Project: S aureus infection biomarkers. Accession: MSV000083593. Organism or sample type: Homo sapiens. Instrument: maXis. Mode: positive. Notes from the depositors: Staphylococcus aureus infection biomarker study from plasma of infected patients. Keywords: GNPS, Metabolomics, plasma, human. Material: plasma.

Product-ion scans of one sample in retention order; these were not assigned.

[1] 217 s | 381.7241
m/z,RA
89.0592,29
145.0171,25
161.0121,21
163.0255,28
177.1122,34
189.0417,27
190.0471,25
207.0532,92
225.0624,24
233.0652,92
251.0792,64
259.1167,20
265.0571,22
277.0934,100
303.1101,34
321.1286,28
359.1836,33
365.1643,22

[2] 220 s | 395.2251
m/z,RA
89.0601,37
109.0743,19
133.0844,100
155.0059,19
177.1128,82
180.0632,21
206.0778,24
243.1053,29
257.0764,24
261.1359,21
287.1419,19
331.1630,25
345.1364,19
392.2253,19

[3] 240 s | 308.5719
m/z,RA
108.0434,6
114.0351,41
124.0498,5
142.0308,7
156.0780,14
160.0420,27
160.9561,5
170.9766,6
181.1005,7
183.9704,31
211.9656,100
213.9620,60
214.9655,6
215.9526,8
218.0221,12
245.1030,13
263.9903,7
265.9895,5

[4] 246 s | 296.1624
m/z,RA
96.0803,33
110.0586,56
124.0743,100
125.0819,44
136.0741,46
164.0681,66
180.1008,26
211.1210,91
212.1290,26
225.0992,31
225.1331,37
226.1451,22
269.1276,19
270.1326,33
271.1435,53
283.1432,30
285.1600,83
286.1622,25

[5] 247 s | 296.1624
m/z,RA
96.0800,16
110.0589,30
124.0738,36
125.0818,17
136.0750,31
164.0710,37
180.0999,12
211.1203,47
212.1287,27
224.1263,11
225.1365,27
239.1521,11
269.1285,22
270.1370,25
271.1405,17
283.1422,18
285.1590,100
286.1593,16

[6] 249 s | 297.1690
m/z,RA
110.0588,32
124.0736,70
125.0814,22
136.0736,43
164.0694,36
180.1003,10
211.1216,59
212.1282,30
224.1309,8
225.1371,32
226.1437,10
239.1515,11
269.1258,17
270.1335,22
271.1406,20
283.1398,22
285.1580,100
286.1613,16

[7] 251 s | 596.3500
m/z,RA
126.0889,2
166.0849,4
180.1011,2
285.1571,4
343.1637,43
344.1709,100
345.1763,77
346.1805,13
468.2476,10
469.2532,11
470.2630,60
471.2662,18
472.2697,3
593.3320,9
594.3362,9
596.3503,10

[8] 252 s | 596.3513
m/z,RA
126.0902,2
166.0839,4
180.1005,3
285.1586,3
325.1518,2
343.1645,42
344.1704,87
345.1771,100
346.1806,17
347.1818,2
468.2510,12
469.2528,12
470.2654,91
471.2688,23
472.2717,4
593.3253,6
594.3389,9
596.3552,14

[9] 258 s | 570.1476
m/z,RA
169.0585,5
171.0318,4
171.0611,13
224.0620,100
225.0638,8
247.9761,4
255.1174,7
301.1537,4
325.0783,7
414.2921,6
426.2721,7
452.2462,28
453.2493,9
470.2047,5
470.2595,28
471.2621,14
488.2773,4
550.2123,4

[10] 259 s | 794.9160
m/z,RA
158.0791,4
161.1303,2
175.1468,3
201.1618,2
215.1781,3
238.1446,2
252.1592,3
321.2565,8
339.2668,17
340.2694,5
414.2994,100
415.3025,29
416.3054,4
432.3109,9
450.3210,5

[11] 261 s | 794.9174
m/z,RA
158.0790,6
161.1313,8
175.1486,5
189.1654,4
201.1608,7
215.1795,6
239.1488,3
280.1845,3
306.2061,6
321.2565,8
339.2668,27
340.2697,5
414.2413,6
414.2981,100
415.3029,32
416.3064,9
432.3066,5
450.3161,7

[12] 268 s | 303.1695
m/z,RA
120.0785,31
121.0834,8
124.0724,40
125.0833,8
126.0915,11
134.0930,28
136.0741,61
138.0897,20
164.0687,68
179.0929,12
180.1003,100
211.1257,23
225.1403,8
244.0856,13
271.1432,7
283.1404,14
285.1594,16
299.1761,11

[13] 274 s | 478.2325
m/z,RA
166.0866,4
192.1001,5
194.1130,7
211.1216,9
238.1052,12
251.1151,5
269.1318,6
270.1339,8
271.1067,13
297.1204,100
298.1251,19
299.1322,11
331.1657,5
332.1748,5
344.1720,8
386.1877,5
404.2031,16
478.2328,86

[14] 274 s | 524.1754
m/z,RA
224.0645,11
227.1145,8
241.0977,24
242.0983,6
255.0759,7
255.1119,100
256.1151,10
257.1295,9
283.1071,43
284.1129,11
285.1213,6
301.1164,32
302.1212,7
303.1369,6
325.0866,10
391.1266,14
393.1456,4
446.1431,4

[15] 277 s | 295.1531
m/z,RA
96.0788,12
110.0568,15
124.0735,100
125.0815,8
197.1059,14
208.1105,8
211.1197,26
223.1254,8
224.1331,10
225.1047,12
225.1356,10
227.1158,10
240.1242,7
242.1020,7
255.1466,7
260.1182,7
271.1432,7
281.1281,7

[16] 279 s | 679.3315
m/z,RA
166.0805,5
192.1000,100
193.1040,18
194.1149,9
204.1018,8
218.0781,8
220.0959,15
264.0828,21
266.0989,9
299.1334,6
301.1525,25
317.1845,15
343.1658,30
357.1776,6
367.1624,6
389.1692,14
429.1613,13
554.2496,8

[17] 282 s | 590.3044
m/z,RA
297.1229,14
299.1361,15
301.1497,10
333.1807,9
343.1656,37
344.1712,20
346.1897,13
348.2093,19
392.1957,12
404.1976,10
405.1992,15
406.2124,21
421.2345,14
462.1993,19
463.2032,29
464.2171,100
465.2214,84
466.2312,48

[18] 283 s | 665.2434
m/z,RA
188.0709,34
205.1003,18
215.0831,13
232.0816,15
233.0912,33
234.0962,11
291.0986,14
315.0982,50
315.1297,100
316.1047,14
333.1107,19
341.1047,14
425.1410,16
426.1449,11
443.1387,40
511.2002,27
528.2112,10
529.2136,17

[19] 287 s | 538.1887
m/z,RA
212.1040,8
224.0671,11
225.0782,14
227.0842,7
229.0901,6
240.0902,6
241.0979,41
255.1111,100
256.1140,17
266.0755,7
283.1075,73
284.1079,8
315.1347,29
316.1323,9
359.2521,7
391.1278,8
447.1431,5
460.1511,6

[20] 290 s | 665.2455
m/z,RA
172.0734,18
188.0678,43
205.0949,43
229.0954,22
232.0834,18
233.0903,40
315.0969,100
315.1340,80
333.1035,19
425.1349,19
443.1435,54
467.2001,18
488.2664,17
511.1986,50
512.1992,24
528.1972,20
529.2068,34
530.2086,23

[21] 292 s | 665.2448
m/z,RA
172.0705,19
188.0688,36
189.1000,12
205.0969,24
215.0782,12
225.0419,11
233.0894,40
291.0980,18
297.0870,13
315.0972,100
315.1306,92
316.1366,14
325.1160,12
333.1010,17
443.1450,35
488.2641,21
511.1913,32
529.2056,23

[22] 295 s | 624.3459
m/z,RA
194.1163,13
317.1837,4
393.9695,4
413.9740,3
415.9707,2
455.9870,3
475.9926,4
477.9886,5
540.0063,16
541.0117,2
558.0164,5
622.0286,100

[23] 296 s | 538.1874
m/z,RA
141.0145,14
224.0621,13
255.1114,100
283.1101,19
315.1325,24
321.1320,13
325.0914,24
391.1233,48
392.1369,10
418.1384,11
419.1202,21
446.1405,31
451.1404,13
460.1543,25
461.1565,11
488.1503,72
489.1579,15
520.1760,16

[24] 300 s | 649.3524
m/z,RA
166.0839,2
192.0997,10
193.1000,2
216.1026,3
218.1160,4
234.1105,100
235.1145,15
236.1238,13
299.1395,3
343.1629,7
359.1971,10
360.1968,3
399.1915,4

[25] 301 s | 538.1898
m/z,RA
224.0614,7
227.1163,7
241.0935,22
242.1013,8
255.1108,100
256.1152,21
257.1217,6
283.1056,69
284.1096,18
315.1324,23
325.0870,12
391.1226,20
392.1284,6
419.1179,9
446.1419,9
460.1545,10
488.1508,14
520.1771,9

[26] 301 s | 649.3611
m/z,RA
192.0993,12
216.1038,3
218.1143,9
234.1105,100
235.1137,14
236.1252,13
299.1354,5
315.1710,2
329.1433,3
343.1617,5
344.1663,3
359.1948,13
360.1995,3
381.1788,4
382.1848,2
399.1898,4

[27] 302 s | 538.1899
m/z,RA
241.0927,19
255.1119,100
256.1128,35
260.0858,12
283.1061,53
284.1116,15
297.0948,12
315.1325,24
325.0883,22
327.1026,15
391.1257,43
392.1281,13
419.1176,14
446.1412,19
460.1533,15
488.1502,19
489.1602,8
520.1769,8

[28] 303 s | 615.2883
m/z,RA
167.0828,20
225.1003,6
241.1299,6
255.1044,9
267.1139,12
271.1100,10
285.1223,18
296.1229,7
299.1371,100
300.1373,19
302.1584,7
313.1524,58
314.1539,12
315.1674,8
317.1349,6
596.2714,10
597.2687,11
613.3097,7

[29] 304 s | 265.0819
m/z,RA
152.0630,37
153.0657,5
165.0695,47
166.0765,15
167.0846,100
168.0878,18
237.1032,8

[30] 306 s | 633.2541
m/z,RA
190.0841,8
205.0957,6
255.1109,14
271.1412,6
273.1205,7
283.1044,6
285.1216,7
286.1318,6
297.1237,6
299.1380,100
300.1412,17
301.1167,13
315.1296,9
326.1279,6
327.1375,8
427.1495,13
429.1630,11
633.2549,29

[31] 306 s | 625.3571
m/z,RA
194.1160,38
195.1188,6
325.1153,4
331.9511,2
393.9696,3
413.9778,3
455.9880,3
475.9933,4
477.9897,5
540.0057,15
541.0078,3
558.0164,4
622.0300,100
623.0322,33

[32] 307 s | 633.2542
m/z,RA
162.0862,5
187.0849,5
255.1147,16
283.1070,10
285.1215,12
286.1245,6
299.1357,100
300.1390,22
301.1203,34
301.1512,27
302.1222,6
303.1295,6
315.1302,11
327.1302,5
427.1485,6
428.1564,6
429.1625,10
633.2579,20

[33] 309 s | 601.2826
m/z,RA
271.1416,7
285.1209,25
297.1246,10
299.1383,100
300.1428,30
301.1533,10
311.1390,10
313.1537,25
344.1751,9
360.2030,9
404.1929,10
418.2137,9
476.2174,44
477.2201,39
478.2309,44
479.2358,14
486.2657,10
582.2586,10

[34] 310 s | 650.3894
m/z,RA
120.0764,14
177.1276,21
191.1437,17
191.1767,15
192.1058,19
194.1127,15
203.1784,17
227.1815,17
229.1947,23
234.1131,48
236.1267,100
252.1590,17
299.1368,32
359.2003,21
381.3094,38
413.1711,19
441.1658,14
445.1983,34

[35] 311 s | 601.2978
m/z,RA
148.0027,7
267.1126,5
273.1544,5
285.1196,20
297.1257,4
299.1370,100
300.1421,31
301.1236,6
301.1515,15
313.1455,8
392.1885,4
447.2150,6
476.2169,11
477.2234,10
478.2321,17
479.2337,15
480.2439,6
486.2545,12

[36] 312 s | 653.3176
m/z,RA
194.1148,11
236.1266,21
275.1404,12
299.1352,13
301.1523,84
302.1578,11
303.1300,17
328.1442,15
329.1475,32
413.1666,20
415.1886,22
443.1801,100
444.1831,25
445.1940,74
446.1966,21
530.2486,28
531.2548,17
653.3110,18

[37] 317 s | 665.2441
m/z,RA
129.1011,23
188.0726,20
206.1192,21
213.0887,16
234.1112,100
235.1150,21
236.1258,19
248.1259,69
250.1431,17
299.1367,71
313.1531,40
315.0948,58
315.1352,41
413.2078,18
467.2078,15
511.1898,26
529.2106,19
622.0231,20

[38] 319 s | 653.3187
m/z,RA
164.1060,5
191.1164,4
209.1282,18
299.1398,10
301.1538,6
302.1632,16
303.1688,6
315.1696,20
316.1677,6
345.1824,5
371.1595,17
413.1668,6
427.1862,23
443.1801,8
445.1954,100
446.1963,23
447.2039,6
530.2468,7

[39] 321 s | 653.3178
m/z,RA
209.1300,25
299.1370,36
300.1415,29
301.1490,27
302.1577,14
303.1629,10
315.1675,19
319.1314,8
329.1489,9
371.1583,18
415.1906,8
427.1838,30
443.1793,24
444.1846,12
445.1964,100
446.1992,29
530.2511,42
531.2521,10

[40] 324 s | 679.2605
m/z,RA
120.0784,8
187.0845,13
188.0716,26
205.0978,10
207.1097,8
233.0915,27
269.1254,17
297.0864,8
297.1205,13
301.1552,20
315.0989,27
315.1329,27
316.1054,8
329.1136,43
329.1454,100
330.1558,20
331.1570,8
457.1586,18

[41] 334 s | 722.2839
m/z,RA
120.0809,5
129.1002,3
184.0726,4
207.1147,3
257.1271,3
273.1234,3
287.1371,15
288.1428,3
299.1369,100
300.1403,23
301.1483,3
315.1335,3
331.1089,3
406.1419,5
407.1479,3
418.1445,55
419.1451,9
420.1476,3

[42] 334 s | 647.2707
m/z,RA
190.0860,7
205.0957,7
255.1130,10
271.1425,4
283.1073,4
285.1218,5
286.1309,7
299.1384,100
300.1420,21
301.1188,11
313.1537,5
327.1339,9
329.1482,7
331.1276,4
413.1681,5
441.1660,15
443.1812,9
647.2726,28

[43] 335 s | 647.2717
m/z,RA
190.0856,8
205.0959,8
255.1114,10
271.1437,3
273.1231,4
285.1223,5
286.1306,6
299.1382,100
300.1419,18
301.1181,10
326.1246,3
327.1332,8
329.1485,5
331.1276,4
413.1703,5
441.1658,11
443.1808,11
647.2717,26

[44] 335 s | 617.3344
m/z,RA
299.1364,23
313.1543,87
314.1573,16
315.1674,10
346.1922,19
406.2118,28
413.9763,11
419.2153,18
461.2342,19
462.2310,11
490.2374,22
491.2384,28
492.2478,100
493.2545,78
494.2604,86
495.2722,22
540.0099,38
558.0209,12

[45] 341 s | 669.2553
m/z,RA
209.1278,9
301.1548,20
302.1606,20
303.1667,14
315.1740,17
316.1753,9
345.1812,10
357.1075,7
385.1787,29
427.1862,12
429.1960,8
457.1922,9
459.2137,100
460.2121,37
461.2234,8
464.1549,7
465.1247,8
465.1691,8

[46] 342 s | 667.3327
m/z,RA
166.0903,8
209.1289,14
299.1390,9
301.1524,25
302.1609,14
303.1696,19
315.1360,7
315.1712,21
316.1743,7
329.1459,7
344.1966,6
345.1822,11
367.1634,6
385.1726,23
427.1887,23
459.2141,100
460.2168,30
622.0369,11

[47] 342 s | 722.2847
m/z,RA
120.0803,21
136.0779,8
141.0651,6
159.0898,13
180.0974,5
184.0716,17
207.1116,9
225.0975,5
235.0982,11
257.0576,7
273.1244,10
297.1227,9
299.1378,100
300.1413,16
315.1355,9
418.1368,7
436.1514,30
437.1640,9

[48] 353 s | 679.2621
m/z,RA
162.0517,7
187.0841,7
188.0696,43
215.0863,6
233.0893,18
269.1275,14
291.0997,6
297.1032,6
297.1238,8
301.1559,19
313.1555,13
315.0990,43
329.1471,100
330.1527,14
333.1057,11
501.3553,10
511.2059,6
543.2274,9

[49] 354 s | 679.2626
m/z,RA
141.0885,12
187.0854,12
188.0682,35
205.0942,9
207.1107,11
233.0924,20
269.1307,14
291.0939,15
297.1233,15
299.1410,9
301.1550,39
315.0987,46
329.1482,100
330.1560,15
333.1106,16
473.2246,10
543.2247,14
544.1965,10

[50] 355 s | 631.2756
m/z,RA
241.1008,13
241.1345,7
242.1010,8
255.1113,43
271.1028,7
283.1064,39
284.1078,10
285.1192,11
299.1373,82
300.1427,14
301.1264,15
313.1545,100
314.1581,25
315.1306,27
327.1731,24
328.1745,7
441.1670,12
631.2804,25

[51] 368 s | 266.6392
m/z,RA
86.0937,13
104.1067,59
112.9900,36
124.9983,23
131.0011,15
135.0410,16
136.9317,31
149.0128,22
154.9426,24
162.9411,19
172.9503,25
184.0725,100
190.9590,38
192.9566,19
198.9661,32
216.9767,50
223.1349,16
228.9771,14

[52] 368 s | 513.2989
m/z,RA
104.1049,39
146.9803,28
180.9579,3
184.0731,8
198.9694,3
216.9752,5
240.0969,3
246.9902,3
311.1911,3
311.2580,33
333.2373,4
413.2024,5
447.1785,7
457.1288,3
457.2330,100
458.2362,5
476.3138,11
477.3248,3

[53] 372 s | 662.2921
m/z,RA
115.0369,4
184.0718,4
190.0839,8
205.0941,7
255.1130,12
299.1358,5
300.1489,7
313.1537,100
314.1576,24
315.1359,8
329.1493,6
341.1468,11
342.1531,4
425.1662,4
427.1894,6
455.1853,13
457.1988,12
662.2892,8

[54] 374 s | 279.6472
m/z,RA
104.1059,22
112.9895,11
118.9213,10
124.9993,53
136.9314,22
154.9397,21
162.9480,11
165.0071,11
166.0616,20
172.9514,31
180.9559,18
181.0253,24
184.0733,100
188.9220,11
190.9625,36
198.9674,16
216.9768,41
240.0988,20

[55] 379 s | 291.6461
m/z,RA
86.0964,11
91.0545,11
104.1021,25
112.9904,17
124.9956,15
136.9281,20
149.0105,12
154.9420,13
162.9458,14
172.9531,20
180.9589,13
184.0739,100
190.9671,19
198.9691,34
210.9680,13
216.9810,58
228.9765,12
240.1010,16

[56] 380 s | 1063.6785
m/z,RA
104.1059,21
184.0729,43
185.0759,2
502.3319,5
520.3422,100
521.3455,25
522.3472,4
526.3318,4
542.3243,4
544.3423,94
545.3459,26
546.3484,4
1063.6823,24

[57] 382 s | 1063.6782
m/z,RA
104.1063,32
184.0728,65
185.0767,4
258.1101,3
483.2522,8
484.2527,2
502.3299,7
503.3312,2
520.3400,100
521.3445,25
522.3451,5
526.3305,6
542.3224,15
543.3273,5
544.3404,95
545.3439,28
546.3461,5

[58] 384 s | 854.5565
m/z,RA
104.1061,39
105.1080,3
146.9802,3
184.0711,4
483.2505,96
484.2519,23
485.2584,5
542.3257,100
543.3274,20
544.3387,3

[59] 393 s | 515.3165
m/z,RA
86.0958,3
104.1061,56
105.1092,3
146.9808,19
180.9568,3
184.0735,12
216.9796,8
240.0993,7
254.9931,3
313.2736,35
314.2762,4
334.9626,3
449.1988,6
459.2497,100
460.2548,4
478.2617,4
478.3323,15
479.3358,4

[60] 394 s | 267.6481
m/z,RA
86.0959,9
104.1068,54
112.9903,24
118.9187,10
124.9973,25
131.0000,13
136.9297,30
154.9401,29
162.9482,22
172.9520,33
180.9553,22
184.0738,100
190.9634,46
192.9574,12
198.9684,35
210.9650,18
216.9787,54
228.9775,14
